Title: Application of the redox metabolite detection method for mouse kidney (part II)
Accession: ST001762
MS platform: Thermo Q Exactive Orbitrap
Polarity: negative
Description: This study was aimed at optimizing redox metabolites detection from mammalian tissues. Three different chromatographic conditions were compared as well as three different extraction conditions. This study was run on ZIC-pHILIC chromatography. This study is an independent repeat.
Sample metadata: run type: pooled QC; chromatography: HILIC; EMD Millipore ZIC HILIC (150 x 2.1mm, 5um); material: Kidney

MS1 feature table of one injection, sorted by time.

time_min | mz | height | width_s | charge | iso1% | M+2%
1.78 | 746.515 | 7.7e5 | 16 | - | - | -
1.78 | 788.526 | 6.4e5 | 16 | - | - | -
1.78 | 772.532 | 5.7e5 | 16 | - | - | -
1.78 | 763.517 | 5.3e5 | 15 | - | - | -
1.78 | 627.502 | 2.8e5 | 9 | 1 | 58 | 11
1.78 | 321.211 | 2.2e5 | 8 | - | - | -
1.78 | 489.278 | 2.1e5 | 6 | 1 | 7 | -
1.78 | 235.121 | 1.8e5 | 50 | - | - | -
1.78 | 791.547 | 1.8e5 | 12 | - | - | -
1.78 | 758.502 | 1.5e5 | 6 | - | - | -
1.78 | 473.283 | 1.4e5 | 7 | 1 | 33 | -
1.78 | 307.195 | 1.1e5 | 6 | - | - | -
1.79 | 421.227 | 4.1e5 | 8 | - | - | -
1.79 | 410.001 | 2.0e5 | 9 | - | - | -
1.79 | 388.253 | 1.6e5 | 5 | - | - | -
1.80 | 739.515 | 5.0e5 | 20 | - | - | -
1.80 | 312.172 | 4.8e5 | 10 | 1 | 19 | -
1.80 | 770.516 | 3.9e5 | 13 | - | - | -
1.80 | 432.279 | 2.7e5 | 9 | - | - | -
1.80 | 721.506 | 2.7e5 | 7 | - | - | -
1.80 | 114.936 | 1.7e5 | 16 | - | - | -
1.80 | 434.237 | 1.5e5 | 9 | - | - | -
1.80 | 327.290 | 1.2e5 | 5 | - | - | -
1.80 | 457.278 | 1.0e5 | 7 | - | - | -
1.80 | 697.485 | 1.0e5 | 4 | - | - | -
1.80 | 485.278 | 9.4e4 | 7 | - | - | -
1.80 | 337.311 | 8.3e4 | 9 | - | - | -
1.80 | 529.305 | 7.8e4 | 4 | - | - | -
1.82 | 353.201 | 5.4e5 | 10 | 1 | 27 | -
1.82 | 331.264 | 7.4e5 | 12 | - | - | -
1.82 | 722.516 | 5.3e5 | 22 | 1 | 47 | -
1.82 | 890.560 | 3.9e5 | 16 | 1 | 53 | -
1.82 | 876.581 | 3.3e5 | 14 | 1 | 73 | -
1.82 | 789.530 | 3.0e5 | 20 | - | - | -
1.82 | 337.206 | 1.8e5 | 11 | - | - | -
1.82 | 257.990 | 1.6e5 | 7 | - | - | -
1.82 | 249.149 | 1.3e5 | 5 | - | - | -
1.82 | 390.269 | 1.2e5 | 4 | - | - | -
1.82 | 462.232 | 1.2e5 | 6 | - | - | -
1.82 | 355.323 | 1.2e5 | 3 | - | - | -
1.82 | 422.230 | 9.9e4 | 9 | - | - | -
1.84 | 537.508 | 1.8e5 | 12 | - | - | -
1.84 | 339.327 | 1.5e5 | 8 | - | - | -
1.85 | 342.247 | 9.2e5 | 9 | - | - | -
1.85 | 870.592 | 8.0e5 | 25 | - | - | -
1.85 | 878.597 | 6.6e5 | 14 | - | - | -
1.85 | 894.591 | 6.2e5 | 19 | - | - | -
1.85 | 555.274 | 5.4e5 | 13 | 1 | 29 | -
1.85 | 824.548 | 5.0e5 | 17 | - | - | -
1.85 | 850.566 | 4.3e5 | 16 | 1 | 55 | -
1.85 | 892.575 | 4.1e5 | 12 | 1 | 78 | -
1.85 | 362.237 | 3.1e5 | 7 | - | - | -
1.85 | 838.565 | 3.0e5 | 10 | - | - | -
1.85 | 740.523 | 2.8e5 | 15 | - | - | -
1.85 | 325.218 | 2.3e5 | 7 | - | - | -
1.85 | 441.253 | 2.1e5 | 8 | - | - | -
1.85 | 736.495 | 2.1e5 | 15 | - | - | -
1.85 | 297.280 | 2.1e5 | 11 | - | - | -
1.85 | 357.280 | 1.8e5 | 9 | - | - | -
1.85 | 300.263 | 1.6e5 | 6 | - | - | -
1.85 | 143.071 | 1.5e5 | 6 | - | - | -
1.85 | 333.281 | 1.5e5 | 4 | - | - | -
1.85 | 323.259 | 1.5e5 | 10 | - | - | -
1.85 | 313.164 | 1.5e5 | 7 | - | - | -
1.85 | 93.619 | 1.3e5 | 7 | - | - | -
1.85 | 96.397 | 1.1e5 | 9 | - | - | -
1.87 | 531.273 | 1.8e5 | 9 | - | - | -
1.87 | 309.174 | 9.8e5 | 9 | - | - | -
1.87 | 765.532 | 7.4e5 | 16 | - | - | -
1.87 | 846.592 | 6.6e5 | 29 | - | - | -
1.87 | 365.164 | 4.8e5 | 7 | - | - | -
1.87 | 397.227 | 4.3e5 | 10 | - | - | -
1.87 | 840.545 | 4.0e5 | 17 | 1 | 63 | -
1.87 | 325.275 | 3.6e5 | 10 | - | - | -
1.87 | 285.222 | 3.5e5 | 10 | - | - | -
1.87 | 311.296 | 3.1e5 | 10 | - | - | -
1.87 | 816.544 | 2.4e5 | 7 | - | - | -
1.87 | 332.268 | 2.1e5 | 8 | - | - | -
1.87 | 432.222 | 2.0e5 | 10 | - | - | -
1.87 | 355.265 | 1.9e5 | 6 | - | - | -
1.87 | 352.971 | 1.7e5 | 9 | - | - | -
1.87 | 335.018 | 1.4e5 | 4 | - | - | -
1.87 | 346.170 | 1.3e5 | 10 | - | - | -
1.87 | 386.238 | 9.9e4 | 7 | - | - | -
1.89 | 536.505 | 5.7e5 | 13 | - | - | -
1.90 | 306.985 | 8.2e5 | 13 | 1 | 15 | 14
1.90 | 267.233 | 5.9e5 | 12 | - | - | -
1.90 | 790.542 | 5.1e5 | 15 | - | - | -
1.90 | 895.595 | 5.1e5 | 14 | - | - | -
1.90 | 347.034 | 4.7e5 | 10 | - | - | -
1.90 | 324.091 | 4.5e5 | 9 | - | - | -
1.90 | 391.024 | 4.1e5 | 7 | - | - | -
1.90 | 879.599 | 4.1e5 | 16 | - | - | -
1.90 | 271.228 | 4.1e5 | 10 | - | - | -
1.90 | 825.552 | 3.7e5 | 13 | 1 | 71 | -
1.90 | 507.273 | 3.5e5 | 8 | - | - | -
1.90 | 828.579 | 3.3e5 | 12 | - | - | -
1.90 | 509.288 | 2.9e5 | 4 | - | - | -
1.90 | 96.287 | 2.5e5 | 17 | - | - | -
1.90 | 315.291 | 2.5e5 | 6 | - | - | -
1.90 | 295.264 | 2.5e5 | 7 | - | - | -
1.90 | 275.202 | 2.1e5 | 4 | - | - | -
1.90 | 295.228 | 2.0e5 | 10 | - | - | -
1.90 | 94.732 | 2.0e5 | 13 | - | - | -
1.90 | 94.734 | 2.0e5 | 9 | - | - | -
1.90 | 221.155 | 1.9e5 | 8 | - | - | -
1.90 | 362.107 | 1.8e5 | 3 | - | - | -
1.90 | 343.251 | 1.8e5 | 7 | - | - | -
1.90 | 411.979 | 1.6e5 | 9 | - | - | -
1.90 | 367.358 | 1.6e5 | 4 | - | - | -
1.90 | 475.697 | 1.4e5 | 3 | - | - | -
1.90 | 248.080 | 1.4e5 | 8 | - | - | -
1.90 | 265.217 | 1.3e5 | 6 | - | - | -
1.92 | 225.186 | 9.3e5 | 10 | 1 | 21 | -
1.92 | 762.553 | 7.3e5 | 23 | - | - | -
1.92 | 299.259 | 6.5e5 | 12 | - | - | -
1.92 | 227.997 | 5.5e5 | 7 | - | - | -
1.92 | 251.201 | 5.2e5 | 11 | - | - | -
1.92 | 871.594 | 5.0e5 | 16 | - | - | -
1.92 | 239.060 | 4.4e5 | 17 | - | - | -
1.92 | 765.573 | 4.3e5 | 45 | - | - | -
1.92 | 454.968 | 4.2e5 | 9 | - | - | -
1.92 | 792.545 | 3.9e5 | 16 | - | - | -
1.92 | 393.022 | 3.2e5 | 5 | - | - | -
1.92 | 291.003 | 2.7e5 | 9 | - | - | -
1.92 | 313.078 | 2.3e5 | 10 | - | - | -
1.92 | 269.212 | 2.2e5 | 10 | - | - | -
1.92 | 473.682 | 2.0e5 | 11 | - | - | -
1.92 | 552.272 | 1.8e5 | 13 | - | - | -
1.92 | 96.286 | 1.7e5 | 17 | - | - | -
1.92 | 291.160 | 1.6e5 | 7 | - | - | -
1.92 | 294.207 | 1.5e5 | 9 | - | - | -
1.92 | 279.248 | 1.5e5 | 4 | - | - | -
1.92 | 697.482 | 1.2e5 | 3 | - | - | -
1.92 | 284.259 | 1.2e5 | 4 | - | - | -
1.92 | 239.201 | 1.1e5 | 6 | - | - | -
1.94 | 251.129 | 1.9e5 | 8 | - | - | -
1.94 | 297.244 | 4.5e5 | 12 | 1 | 29 | -
1.94 | 847.595 | 3.6e5 | 10 | - | - | -
1.94 | 235.170 | 2.7e5 | 12 | - | - | -
1.94 | 205.160 | 2.7e5 | 25 | - | - | -
1.94 | 483.273 | 2.3e5 | 9 | - | - | -
1.94 | 242.221 | 2.2e5 | 9 | - | - | -
1.94 | 344.154 | 2.1e5 | 7 | - | - | -
1.94 | 275.008 | 2.1e5 | 9 | - | - | -
1.94 | 249.186 | 2.1e5 | 9 | - | - | -
1.94 | 614.458 | 2.0e5 | 6 | 1 | 49 | -
1.94 | 440.952 | 1.8e5 | 6 | - | - | -
1.94 | 267.196 | 1.6e5 | 6 | - | - | -
1.94 | 617.477 | 1.6e5 | 21 | - | - | -
1.94 | 263.129 | 1.5e5 | 4 | - | - | -
1.94 | 432.070 | 1.3e5 | 5 | - | - | -
1.94 | 281.264 | 1.2e5 | 3 | - | - | -
1.94 | 361.239 | 9.7e4 | 6 | - | - | -
1.94 | 415.249 | 8.2e4 | 10 | - | - | -
1.94 | 376.123 | 8.0e4 | 4 | - | - | -
1.96 | 265.157 | 4.7e5 | 7 | - | - | -
1.96 | 643.319 | 1.5e5 | 4 | - | - | -
1.97 | 197.155 | 4.1e5 | 9 | - | - | -
1.97 | 152.989 | 3.5e5 | 12 | - | - | -
1.97 | 244.138 | 2.1e5 | 7 | - | - | -
1.97 | 322.076 | 1.9e5 | 6 | - | - | -
1.97 | 321.002 | 1.9e5 | 4 | - | - | -
1.97 | 391.249 | 1.5e5 | 4 | - | - | -
1.97 | 274.002 | 1.4e5 | 8 | - | - | -
1.97 | 299.202 | 1.4e5 | 9 | - | - | -
1.97 | 249.149 | 1.3e5 | 7 | - | - | -
1.97 | 569.272 | 1.2e5 | 4 | - | - | -
1.97 | 153.992 | 1.2e5 | 25 | - | - | -
1.97 | 280.101 | 1.1e5 | 6 | - | - | -
1.97 | 332.006 | 1.0e5 | 10 | - | - | -
1.97 | 293.212 | 9.4e4 | 7 | - | - | -
1.97 | 256.191 | 9.3e4 | 3 | - | - | -
1.97 | 349.009 | 9.2e4 | 6 | - | - | -
1.97 | 261.646 | 9.1e4 | 9 | - | - | -
1.97 | 258.153 | 8.6e4 | 4 | - | - | -
1.97 | 645.170 | 8.4e4 | 6 | - | - | -
1.97 | 338.070 | 7.9e4 | 6 | - | - | -
1.99 | 314.951 | 3.7e5 | 9 | - | - | -
1.99 | 528.273 | 1.2e5 | 13 | - | - | -
1.99 | 390.240 | 8.2e4 | 6 | - | - | -
1.99 | 547.963 | 7.8e5 | 9 | 1 | 19 | 36
1.99 | 524.299 | 7.6e5 | 13 | 1 | 22 | -
1.99 | 385.223 | 4.8e5 | 9 | 1 | 19 | -
1.99 | 213.150 | 2.9e5 | 7 | - | - | -
1.99 | 169.992 | 2.9e5 | 14 | - | - | -
1.99 | 213.186 | 2.0e5 | 14 | - | - | -
1.99 | 822.581 | 2.0e5 | 19 | - | - | -
1.99 | 348.149 | 1.9e5 | 6 | - | - | -
1.99 | 195.139 | 1.8e5 | 10 | - | - | -
1.99 | 838.565 | 1.5e5 | 6 | - | - | -
1.99 | 252.160 | 1.4e5 | 10 | - | - | -
1.99 | 88.004 | 1.4e5 | 39 | - | - | -
1.99 | 223.028 | 1.4e5 | 13 | - | - | -
1.99 | 237.150 | 1.3e5 | 10 | - | - | -
1.99 | 220.110 | 1.2e5 | 3 | - | - | -
1.99 | 522.284 | 1.2e5 | 4 | - | - | -
1.99 | 193.123 | 1.2e5 | 6 | - | - | -
1.99 | 75.009 | 1.1e5 | 12 | - | - | -
1.99 | 236.096 | 1.1e5 | 4 | - | - | -
1.99 | 330.135 | 1.0e5 | 9 | - | - | -
1.99 | 84.842 | 9.4e4 | 20 | - | - | -
1.99 | 350.985 | 8.7e4 | 4 | - | - | -
1.99 | 369.221 | 8.4e4 | 9 | - | - | -
2.01 | 338.107 | 1.1e5 | 5 | - | - | -
2.02 | 643.291 | 9.3e5 | 10 | 1 | 33 | -
2.02 | 76.970 | 6.6e5 | 126 | - | - | -
2.02 | 621.307 | 5.5e5 | 11 | 1 | 34 | -
2.02 | 544.268 | 4.8e5 | 13 | 1 | 27 | -
2.02 | 485.682 | 2.6e5 | 9 | - | - | -
2.02 | 568.269 | 2.1e5 | 10 | - | - | -
2.02 | 612.391 | 2.1e5 | 12 | - | - | -
2.02 | 343.260 | 2.1e5 | 6 | 1 | 28 | -
2.02 | 132.929 | 1.7e5 | 28 | - | - | -
2.02 | 316.949 | 1.7e5 | 8 | - | - | -
2.02 | 266.140 | 1.6e5 | 9 | - | - | -
2.02 | 243.196 | 1.5e5 | 9 | - | - | -
2.02 | 768.551 | 1.4e5 | 32 | - | - | -
2.02 | 211.170 | 1.2e5 | 9 | - | - | -
2.02 | 313.239 | 1.2e5 | 9 | - | - | -
2.02 | 377.071 | 1.2e5 | 8 | - | - | -
2.02 | 291.124 | 1.2e5 | 6 | - | - | -
2.02 | 460.283 | 1.2e5 | 13 | - | - | -
2.02 | 280.059 | 1.1e5 | 15 | - | - | -
2.02 | 84.843 | 9.4e4 | 23 | - | - | -
2.02 | 699.500 | 9.3e4 | 6 | - | - | -
2.02 | 227.165 | 9.1e4 | 9 | - | - | -
2.02 | 570.378 | 8.5e4 | 16 | - | - | -
2.02 | 267.160 | 8.0e4 | 10 | - | - | -
2.04 | 228.160 | 2.4e5 | 7 | - | - | -
2.04 | 240.160 | 3.5e5 | 9 | - | - | -
2.04 | 371.208 | 3.4e5 | 10 | 1 | 21 | -
2.04 | 464.315 | 3.2e5 | 15 | - | - | -
2.04 | 462.299 | 3.1e5 | 13 | - | - | -
2.04 | 183.139 | 3.0e5 | 7 | - | - | -
2.04 | 238.145 | 2.7e5 | 7 | - | - | -
2.04 | 241.181 | 2.6e5 | 10 | - | - | -
2.04 | 595.290 | 2.6e5 | 10 | 1 | 33 | -
2.04 | 597.305 | 2.0e5 | 10 | 1 | 55 | -
2.04 | 354.102 | 1.7e5 | 8 | - | - | -
2.04 | 272.187 | 1.6e5 | 6 | - | - | -
2.04 | 437.286 | 1.3e5 | 3 | - | - | -
2.04 | 182.009 | 1.2e5 | 6 | - | - | -
2.04 | 311.223 | 9.9e4 | 10 | - | - | -
2.04 | 299.026 | 9.4e4 | 6 | - | - | -
2.04 | 224.083 | 9.2e4 | 3 | - | - | -
2.04 | 498.262 | 8.3e4 | 10 | - | - | -
2.04 | 296.187 | 8.2e4 | 7 | - | - | -
2.04 | 482.289 | 7.7e4 | 15 | - | - | -
2.06 | 478.294 | 8.2e5 | 15 | 1 | 32 | -
2.06 | 571.290 | 6.4e5 | 12 | 1 | 31 | -
2.06 | 606.342 | 2.6e5 | 15 | 1 | 48 | -
2.06 | 508.327 | 1.5e5 | 9 | 1 | 54 | -
2.06 | 225.150 | 1.1e5 | 7 | - | - | -
2.07 | 226.145 | 9.2e5 | 7 | 1 | 13 | -
2.07 | 185.155 | 8.1e5 | 12 | - | - | -
2.07 | 476.279 | 5.2e5 | 13 | 1 | 28 | -
2.07 | 329.191 | 4.9e5 | 9 | 1 | 15 | -
2.07 | 151.040 | 4.8e5 | 12 | - | - | -
2.07 | 261.007 | 3.7e5 | 7 | - | - | -
2.07 | 213.103 | 3.6e5 | 10 | 2 | 31 | -
2.07 | 185.118 | 2.9e5 | 16 | - | - | -
2.07 | 270.171 | 2.4e5 | 6 | - | - | -
2.07 | 486.344 | 2.4e5 | 15 | - | - | -
2.07 | 427.213 | 2.3e5 | 7 | - | - | -
2.07 | 463.283 | 1.9e5 | 13 | - | - | -
2.07 | 181.123 | 1.4e5 | 7 | - | - | -
2.07 | 434.240 | 1.4e5 | 17 | - | - | -
2.07 | 117.056 | 1.2e5 | 6 | - | - | -
2.07 | 224.129 | 1.2e5 | 9 | - | - | -
2.07 | 223.134 | 1.0e5 | 10 | - | - | -
2.07 | 288.127 | 9.5e4 | 9 | - | - | -
2.07 | 259.986 | 8.1e4 | 4 | - | - | -
2.07 | 485.331 | 8.1e4 | 10 | - | - | -
2.09 | 169.123 | 6.2e5 | 10 | - | - | -
2.09 | 239.165 | 3.8e5 | 13 | 1 | 15 | -
2.09 | 233.155 | 3.3e5 | 20 | - | - | -
2.09 | 570.343 | 3.2e5 | 16 | - | - | -
2.09 | 438.271 | 3.0e5 | 13 | - | - | -
2.09 | 568.363 | 2.2e5 | 15 | - | - | -
2.09 | 187.134 | 1.9e5 | 9 | - | - | -
2.09 | 496.268 | 1.8e5 | 11 | 1 | 38 | -
2.09 | 386.212 | 1.6e5 | 8 | - | - | -
2.09 | 488.360 | 1.6e5 | 17 | - | - | -
2.09 | 96.970 | 1.5e5 | 89 | - | - | -
2.09 | 300.935 | 1.5e5 | 9 | - | - | -
2.09 | 848.605 | 1.4e5 | 48 | - | - | -
2.09 | 253.145 | 1.4e5 | 15 | - | - | -
2.09 | 214.145 | 1.3e5 | 6 | - | - | -
2.09 | 215.165 | 1.3e5 | 15 | - | - | -
2.09 | 238.054 | 1.1e5 | 7 | - | - | -
2.09 | 374.176 | 1.0e5 | 6 | - | - | -
2.09 | 454.284 | 9.1e4 | 12 | - | - | -
2.09 | 350.165 | 8.8e4 | 6 | - | - | -
2.09 | 354.338 | 8.3e4 | 4 | - | - | -
2.09 | 246.117 | 7.8e4 | 4 | - | - | -
2.11 | 629.331 | 4.6e5 | 14 | 1 | 27 | -
2.11 | 316.041 | 2.3e5 | 9 | - | - | -
2.11 | 484.328 | 1.9e5 | 15 | - | - | -
2.11 | 270.117 | 1.9e5 | 9 | - | - | -
2.11 | 212.129 | 1.7e5 | 9 | - | - | -
2.11 | 372.070 | 1.5e5 | 7 | - | - | -
2.11 | 459.251 | 1.3e5 | 13 | - | - | -
2.11 | 481.236 | 1.3e5 | 12 | - | - | -
2.11 | 482.315 | 1.2e5 | 10 | - | - | -
2.11 | 806.596 | 1.2e5 | 16 | - | - | -
2.11 | 250.145 | 1.1e5 | 12 | - | - | -
2.11 | 602.310 | 9.8e4 | 13 | - | - | -
2.11 | 608.357 | 9.5e4 | 15 | - | - | -
2.11 | 327.138 | 9.5e4 | 9 | - | - | -
2.11 | 387.203 | 7.8e4 | 7 | - | - | -
2.13 | 282.044 | 2.6e5 | 8 | - | - | -
2.13 | 571.346 | 1.0e5 | 17 | - | - | -
2.14 | 460.328 | 4.8e5 | 16 | 1 | 27 | -
2.14 | 436.284 | 4.0e5 | 13 | - | - | -
2.14 | 150.056 | 1.9e5 | 10 | - | - | -
2.14 | 457.235 | 1.7e5 | 15 | - | - | -
2.14 | 239.140 | 1.5e5 | 4 | - | - | -
2.14 | 395.257 | 1.5e5 | 13 | - | - | -
2.14 | 522.357 | 1.5e5 | 12 | - | - | -
2.14 | 166.041 | 1.4e5 | 9 | - | - | -
2.14 | 598.374 | 1.3e5 | 13 | - | - | -
2.14 | 116.934 | 1.3e5 | 26 | - | - | -
2.14 | 315.175 | 1.2e5 | 7 | - | - | -
2.14 | 221.155 | 1.2e5 | 7 | - | - | -
2.14 | 290.117 | 1.1e5 | 6 | - | - | -
2.14 | 464.278 | 1.1e5 | 10 | - | - | -
2.14 | 458.313 | 1.0e5 | 16 | - | - | -
2.14 | 202.091 | 1.0e5 | 7 | - | - | -
2.14 | 424.344 | 9.0e4 | 10 | - | - | -
2.14 | 468.250 | 8.9e4 | 17 | - | - | -
2.14 | 887.566 | 7.9e4 | 9 | - | - | -
2.16 | 435.252 | 8.8e5 | 16 | 1 | 22 | -
2.16 | 258.117 | 1.4e5 | 12 | - | - | -
2.16 | 398.328 | 1.1e5 | 16 | - | - | -
2.16 | 200.129 | 8.6e5 | 10 | 1 | 11 | -
2.16 | 244.155 | 7.6e5 | 8 | 1 | 17 | -
2.16 | 433.236 | 5.8e5 | 15 | - | - | -
2.16 | 494.325 | 3.9e5 | 16 | - | - | -
2.16 | 554.312 | 3.9e5 | 14 | 1 | 33 | -
2.16 | 616.474 | 3.6e5 | 43 | - | - | -
2.16 | 155.108 | 3.1e5 | 13 | - | - | -
2.16 | 243.992 | 2.6e5 | 8 | - | - | -
2.16 | 183.103 | 2.2e5 | 16 | - | - | -
2.16 | 540.330 | 2.0e5 | 15 | 1 | 27 | -
2.16 | 343.192 | 1.9e5 | 9 | - | - | -
2.16 | 578.310 | 1.8e5 | 16 | - | - | -
2.16 | 431.218 | 1.7e5 | 15 | - | - | -
2.16 | 210.114 | 1.6e5 | 10 | - | - | -
2.16 | 816.543 | 1.4e5 | 4 | - | - | -
2.16 | 180.019 | 1.4e5 | 9 | - | - | -
2.16 | 438.300 | 1.1e5 | 13 | - | - | -
2.16 | 569.367 | 1.0e5 | 4 | - | - | -
2.16 | 259.112 | 1.0e5 | 6 | - | - | -
2.16 | 226.181 | 1.0e5 | 23 | - | - | -
2.16 | 450.263 | 9.0e4 | 16 | - | - | -
2.16 | 414.114 | 8.7e4 | 7 | - | - | -
2.16 | 487.347 | 8.5e4 | 13 | - | - | -
2.16 | 287.198 | 8.1e4 | 7 | - | - | -
2.18 | 301.158 | 4.6e5 | 9 | 1 | 15 | -
2.19 | 198.114 | 5.9e5 | 10 | 1 | 9 | -
2.19 | 144.111 | 3.5e5 | 12 | - | - | -
2.19 | 412.117 | 2.1e5 | 10 | - | - | -
2.19 | 395.054 | 1.7e5 | 9 | 1 | 25 | -
2.19 | 333.007 | 1.4e5 | 10 | - | - | -
2.19 | 250.064 | 1.1e5 | 10 | - | - | -
2.19 | 127.113 | 9.7e4 | 7 | - | - | -
2.21 | 495.329 | 9.4e4 | 12 | - | - | -
2.21 | 143.071 | 1.6e5 | 22 | - | - | -
2.21 | 229.145 | 1.1e5 | 7 | - | - | -
2.21 | 169.087 | 1.1e5 | 31 | - | - | -
2.21 | 303.138 | 1.0e5 | 7 | - | - | -
2.21 | 369.313 | 1.0e5 | 12 | - | - | -
2.21 | 173.118 | 8.6e4 | 9 | - | - | -
2.21 | 419.257 | 8.0e4 | 7 | - | - | -
2.24 | 242.176 | 6.3e5 | 8 | 1 | 12 | -
2.24 | 242.140 | 4.3e5 | 8 | 1 | 14 | -
2.24 | 361.202 | 2.2e5 | 7 | 1 | 21 | -
2.24 | 345.208 | 1.3e5 | 12 | - | - | -
2.24 | 233.075 | 1.3e5 | 10 | - | - | -
2.24 | 359.187 | 1.2e5 | 11 | - | - | -
2.24 | 200.174 | 9.9e4 | 19 | - | - | -
2.24 | 432.297 | 8.9e4 | 8 | - | - | -
2.24 | 270.062 | 8.7e4 | 7 | - | - | -
2.24 | 202.109 | 8.4e4 | 13 | - | - | -
2.24 | 286.166 | 8.1e4 | 7 | - | - | -
2.24 | 640.311 | 7.9e4 | 16 | - | - | -
2.24 | 829.584 | 7.8e4 | 7 | - | - | -
2.25 | 302.061 | 2.3e5 | 9 | 1 | 19 | -
2.25 | 277.156 | 1.9e5 | 9 | - | - | -
2.25 | 224.039 | 9.4e4 | 7 | - | - | -
2.26 | 129.092 | 8.6e5 | 6 | - | - | -
2.26 | 341.281 | 4.2e5 | 11 | - | - | -
2.26 | 141.092 | 2.2e5 | 16 | - | - | -
2.26 | 268.028 | 1.2e5 | 8 | - | - | -
2.26 | 138.941 | 1.1e5 | 23 | - | - | -
2.26 | 873.675 | 1.0e5 | 19 | - | - | -
2.26 | 105.989 | 9.6e4 | 16 | - | - | -
2.26 | 147.030 | 8.8e4 | 9 | - | - | -
2.26 | 105.019 | 8.6e4 | 12 | - | - | -
